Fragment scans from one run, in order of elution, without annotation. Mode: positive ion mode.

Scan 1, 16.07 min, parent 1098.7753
661.441 <999> 675.440 <437> 1080.822 <414>
643.431 <413> 766.768 <236> 657.463 <211>
898.848 <161> 1066.848 <71> 933.853 <53>
592.498 <48> 734.810 <46> 625.385 <38>
1062.799 <35> 606.557 <35>

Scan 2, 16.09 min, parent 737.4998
719.600 <999> 718.637 <386> 701.559 <128>
596.556 <110> 720.595 <102> 679.587 <67>
648.666 <65> 691.663 <60> 700.650 <53>
595.546 <50> 623.633 <47> 669.446 <45>
227.189 <44> 411.390 <42> 705.770 <37>
255.217 <36> 443.497 <33> 709.665 <31>
605.605 <30>

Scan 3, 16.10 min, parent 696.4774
640.383 <999> 584.321 <662> 678.604 <205>
583.317 <174> 528.257 <153> 639.379 <130>
472.195 <128> 660.593 <122> 282.278 <96>
471.192 <75> 527.253 <55> 347.176 <43>
300.288 <41> 264.268 <41> 642.580 <39>
654.585 <38> 237.147 <37> 262.253 <35>
348.180 <32>

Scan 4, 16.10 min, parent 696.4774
679.499 <999> 640.422 <927> 678.670 <718>
639.413 <569> 677.652 <215> 648.524 <112>
584.397 <86> 660.658 <71> 583.429 <60>
367.285 <58> 633.541 <56>

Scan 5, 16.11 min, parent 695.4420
639.454 <999> 677.658 <212> 647.504 <146>
583.437 <110> 676.646 <74> 367.352 <40>
640.231 <34>

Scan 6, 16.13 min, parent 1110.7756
661.451 <999> 643.412 <426> 1092.902 <238>
592.435 <49> 625.552 <42> 647.477 <38>
1052.883 <36> 945.787 <35>

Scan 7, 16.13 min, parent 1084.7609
661.403 <999> 647.383 <398> 643.404 <386>
1066.759 <296> 629.399 <202> 592.393 <56>
919.797 <49> 625.461 <41>

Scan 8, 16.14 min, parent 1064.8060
1046.891 <999> 641.602 <647> 627.433 <256>
1028.974 <165> 1047.734 <146> 1006.968 <137>
1029.738 <136> 996.724 <133> 926.730 <120>
1046.271 <115> 851.857 <92> 910.709 <78>
932.539 <78> 623.391 <77> 637.454 <77>
928.792 <75> 1032.897 <70> 797.273 <66>
605.308 <65> 865.604 <64> 609.542 <59>
414.331 <55> 1019.766 <54> 614.536 <50>
610.600 <50> 1005.035 <49> 672.589 <48>
440.385 <46>

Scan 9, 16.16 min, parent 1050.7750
627.429 <999> 609.417 <368> 1032.801 <265>
919.798 <66> 591.407 <39> 901.794 <35>
558.476 <32> 645.505 <30>

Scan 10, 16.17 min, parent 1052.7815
494.405 <999> 610.399 <985> 611.403 <944>
579.494 <922> 201.124 <856> 609.398 <751>
592.387 <635> 296.196 <624> 493.400 <619>
495.404 <586> 173.128 <577> 580.493 <569>
397.385 <569> 497.316 <543> 314.208 <530>
607.483 <474> 608.490 <421> 578.489 <389>
628.408 <378> 425.383 <354> 397.244 <340>
593.394 <314> 396.379 <298> 721.576 <298>
804.616 <284> 478.300 <283> 479.307 <278>
315.210 <274>

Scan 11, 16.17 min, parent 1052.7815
628.494 <999> 629.465 <696> 627.479 <486>
1034.836 <478> 610.488 <368> 611.475 <258>
609.452 <167> 921.857 <73> 559.453 <47>
592.460 <36> 903.787 <31> 560.419 <30>

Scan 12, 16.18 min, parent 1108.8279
609.394 <999> 493.400 <395> 627.406 <340>
591.383 <276> 606.481 <269> 496.307 <191>
314.209 <173> 396.381 <126> 578.497 <126>
719.658 <124> 718.003 <124> 315.786 <120>
319.240 <120> 132.104 <115> 267.044 <113>
817.020 <113> 985.810 <112> 449.543 <109>
358.207 <109> 974.773 <108> 511.401 <108>
727.441 <107> 591.232 <103> 215.238 <101>
149.024 <101> 409.350 <91>

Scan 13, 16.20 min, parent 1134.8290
1117.892 <999>

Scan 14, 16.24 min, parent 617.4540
549.436 <999> 599.522 <227> 493.381 <117>
481.431 <102> 409.330 <93> 425.323 <69>
533.480 <38> 353.360 <34>

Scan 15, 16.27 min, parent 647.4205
591.429 <999> 535.346 <396> 629.607 <372>
479.316 <306> 628.768 <123> 423.237 <84>
605.608 <59> 611.617 <33> 379.349 <33>

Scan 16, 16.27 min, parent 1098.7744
661.409 <999> 1080.837 <436> 643.378 <362>
675.427 <299> 766.782 <147> 657.409 <121>
898.757 <77> 592.465 <66> 1066.779 <62>
625.377 <45> 1054.987 <44> 647.492 <43>
933.802 <42> 629.413 <40> 689.507 <38>
985.768 <32>

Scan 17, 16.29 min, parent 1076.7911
609.396 <999> 519.414 <812> 604.503 <782>
591.386 <489> 296.197 <451> 422.399 <451>
632.497 <411> 314.207 <339> 201.123 <301>
496.311 <295> 450.395 <286> 397.244 <286>
173.128 <282> 537.427 <281> 586.493 <276>
627.409 <258> 478.301 <234> 427.290 <199>
581.401 <182> 310.212 <179> 468.317 <160>
231.170 <154> 409.281 <137> 510.325 <121>
451.292 <119> 227.174 <119> 501.404 <119>
268.200 <118>

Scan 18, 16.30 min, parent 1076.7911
627.431 <999> 609.431 <415> 1058.801 <277>
945.752 <60> 558.413 <56> 591.413 <48>
927.753 <34>

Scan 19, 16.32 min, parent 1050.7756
627.488 <999> 609.448 <378> 1032.844 <253>
919.802 <77> 558.474 <66> 901.844 <39>
591.540 <38>

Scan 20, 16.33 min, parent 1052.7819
628.477 <999> 629.458 <753> 1034.863 <465>
627.465 <458> 610.466 <384> 611.458 <249>
609.474 <181> 921.861 <78> 559.439 <52>
592.521 <38> 560.483 <37> 558.511 <31>

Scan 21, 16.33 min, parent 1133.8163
1076.950 <999> 627.500 <289> 1076.326 <137>
609.454 <43> 1116.951 <33>

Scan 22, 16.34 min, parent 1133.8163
1115.917 <999> 1097.880 <239> 856.796 <132>
1072.090 <113> 859.761 <106> 1007.732 <102>
1089.907 <99> 1116.798 <98> 1058.098 <88>
1102.114 <84> 1087.684 <82>

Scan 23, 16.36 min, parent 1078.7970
628.524 <999> 629.486 <719> 627.497 <484>
1060.880 <428> 610.509 <427> 611.483 <295>
609.471 <236> 947.836 <68> 559.474 <46>
560.482 <37> 592.522 <36> 591.650 <33>
965.653 <32>

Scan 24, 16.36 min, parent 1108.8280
609.395 <999> 627.407 <374> 606.489 <367>
493.399 <364> 591.392 <222> 216.162 <172>
577.717 <167> 268.145 <164> 213.206 <159>
351.018 <153> 552.142 <153> 353.077 <152>
521.706 <147> 630.456 <146> 93.014 <133>

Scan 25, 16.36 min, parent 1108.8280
1050.801 <999> 627.441 <235> 1108.834 <117>
1090.847 <32>

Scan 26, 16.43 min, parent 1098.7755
661.460 <999> 643.460 <407> 1080.875 <267>
675.488 <102> 625.504 <40> 657.529 <39>
933.867 <35> 592.392 <33> 985.980 <30>

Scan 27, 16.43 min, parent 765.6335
605.560 <999> 436.414 <263> 623.571 <221>
723.623 <211> 376.393 <145> 439.424 <99>
435.430 <95> 765.634 <92> 481.435 <65>
647.571 <30>

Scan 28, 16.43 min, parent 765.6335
647.622 <999> 665.601 <589> 747.559 <490>
723.672 <414> 629.583 <212> 605.641 <109>
705.707 <37>

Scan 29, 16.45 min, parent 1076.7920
609.395 <999> 519.414 <613> 604.503 <528>
422.399 <378> 591.385 <370> 632.499 <369>
201.123 <332> 296.196 <275> 314.206 <252>
478.302 <239> 496.312 <236> 450.390 <233>
627.404 <229> 397.244 <225> 173.128 <195>
581.401 <188> 427.290 <173> 650.512 <158>
310.211 <152> 231.169 <150> 468.318 <150>
379.236 <146> 510.327 <143> 537.428 <142>
586.492 <128> 409.278 <118> 383.228 <115>
514.319 <108>

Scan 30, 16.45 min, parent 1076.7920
627.427 <999> 609.408 <387> 1058.825 <280>
558.463 <50> 945.738 <50> 591.430 <46>
645.492 <31>

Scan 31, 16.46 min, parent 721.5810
608.524 <999> 590.560 <134> 703.627 <125>
245.166 <102> 477.471 <84> 358.295 <75>
693.584 <44> 702.749 <41> 619.525 <35>

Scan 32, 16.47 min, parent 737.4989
719.615 <999> 718.614 <438> 582.556 <382>
679.544 <185> 380.297 <150> 701.616 <147>
596.489 <126> 720.662 <77> 595.510 <67>
439.328 <54> 691.688 <42> 678.747 <42>
681.539 <40> 705.601 <40> 700.570 <39>
411.367 <31>

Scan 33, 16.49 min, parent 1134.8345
1076.886 <999> 627.469 <276> 1076.271 <97>
1116.910 <69> 609.504 <36> 1058.893 <36>

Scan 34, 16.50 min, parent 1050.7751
1050.772 <999> 609.394 <604> 493.399 <507>
591.388 <347> 578.487 <276> 606.484 <266>
496.312 <211> 397.244 <202> 201.123 <194>
627.402 <175> 314.207 <164> 173.128 <163>
424.374 <160> 396.381 <160> 296.197 <156>
310.210 <132> 427.290 <129> 511.411 <128>
409.281 <118> 478.297 <110> 560.481 <107>
510.329 <89> 624.491 <87> 383.229 <82>
581.392 <81> 379.231 <70> 155.118 <69>
367.264 <67>

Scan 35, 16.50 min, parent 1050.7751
627.444 <999> 1032.801 <461> 609.387 <418>
992.826 <110> 919.832 <66> 1014.874 <42>
558.398 <40> 591.520 <33>

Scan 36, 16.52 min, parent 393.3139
268.136 <999> 267.129 <305> 269.123 <263>
335.219 <260> 375.291 <211> 309.185 <110>
283.174 <81> 251.156 <70> 199.048 <69>
211.141 <67> 291.186 <42> 323.181 <42>
297.239 <39> 227.125 <31>

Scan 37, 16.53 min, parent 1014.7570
654.638 <999> 882.803 <151> 996.821 <123>
946.788 <110> 622.648 <88> 750.717 <88>
978.832 <81> 786.722 <78> 768.699 <52>
982.799 <50> 910.857 <35> 655.300 <33>

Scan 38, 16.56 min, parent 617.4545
549.411 <999> 599.534 <291> 493.364 <117>
481.344 <81> 409.333 <75> 425.315 <58>
533.467 <39> 550.062 <39> 353.354 <39>
531.529 <33> 547.458 <30>

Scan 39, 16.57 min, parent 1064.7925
1046.848 <999> 627.518 <919> 641.444 <679>
609.483 <206> 623.487 <202> 1047.839 <191>
933.846 <96> 626.898 <76> 1006.891 <71>
1028.901 <47> 572.523 <46> 988.931 <43>
1036.783 <43> 926.634 <43> 995.948 <42>
1032.796 <41> 928.833 <40> 915.842 <37>
605.437 <36> 996.743 <33> 1020.777 <30>

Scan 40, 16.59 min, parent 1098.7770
675.428 <999> 661.414 <968> 643.469 <474>
657.430 <447> 1080.877 <377> 933.850 <67>
606.472 <67> 592.412 <50> 625.324 <49>
639.458 <45> 647.403 <36>

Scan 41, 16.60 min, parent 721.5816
608.460 <999> 590.480 <149> 703.606 <130>
245.120 <125> 477.429 <84> 358.275 <78>
693.543 <42> 495.387 <31> 702.779 <31>
619.498 <31>

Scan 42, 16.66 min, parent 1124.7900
661.442 <999> 675.457 <737> 643.442 <458>
1106.832 <432> 657.470 <356> 1066.863 <72>
625.427 <63> 592.330 <60> 959.789 <49>
639.511 <38> 606.495 <30>

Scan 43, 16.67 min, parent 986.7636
968.871 <999> 967.836 <298>

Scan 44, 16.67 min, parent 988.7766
988.773 <999> 143.070 <28> 115.075 <7>
111.044 <7>

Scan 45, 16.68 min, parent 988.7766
971.030 <999> 970.131 <378>

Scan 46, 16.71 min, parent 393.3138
268.143 <999> 375.398 <887> 267.158 <385>
269.152 <368> 335.268 <270> 309.232 <219>
323.245 <148> 297.259 <95> 283.223 <95>
211.100 <82> 111.122 <79> 199.081 <78>
251.190 <77> 291.208 <76> 213.183 <67>
295.304 <59> 311.239 <59> 253.219 <56>
225.128 <53> 249.207 <51> 109.103 <47>
123.167 <45> 227.172 <44> 179.191 <39>
171.133 <38> 305.199 <37> 319.364 <35>
239.170 <35>

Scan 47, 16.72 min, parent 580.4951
139.006 <999> 157.016 <668> 120.995 <201>
562.570 <90> 281.247 <58> 562.499 <55>
267.268 <52> 95.085 <41> 109.101 <36>
324.290 <31>

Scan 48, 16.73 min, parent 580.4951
563.478 <999> 562.764 <309> 353.176 <132>
561.500 <45> 367.223 <35>

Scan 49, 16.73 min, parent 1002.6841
143.070 <999> 165.089 <479> 809.660 <344>
756.818 <342> 666.868 <328> 328.939 <308>
640.688 <307> 177.852 <304> 390.753 <301>
335.813 <300>

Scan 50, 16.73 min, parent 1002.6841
984.795 <999> 983.943 <292> 985.687 <252>
966.785 <222> 856.653 <171> 278.047 <132>
970.739 <106> 944.766 <87> 724.447 <83>
934.553 <72> 948.673 <68> 725.443 <67>
952.809 <64> 967.769 <60> 424.217 <59>
949.839 <52> 916.668 <50> 956.805 <49>
939.831 <48> 958.787 <44> 933.589 <43>
880.730 <34> 723.629 <34> 926.718 <33>

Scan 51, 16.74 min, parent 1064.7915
627.414 <999> 609.395 <343> 1046.820 <338>
641.460 <313> 623.492 <136> 933.718 <71>
915.825 <38> 558.428 <37> 591.418 <33>

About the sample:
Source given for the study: soil microbial community
MS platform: LTQ Orbitrap Velos Pro
Sample: material: arid grassland soil; method: LC-MS/MS positive mode, reversed-phase lipidomics; time: 0 min after wet-up; treatment: dry soil, no rewetting
Dataset: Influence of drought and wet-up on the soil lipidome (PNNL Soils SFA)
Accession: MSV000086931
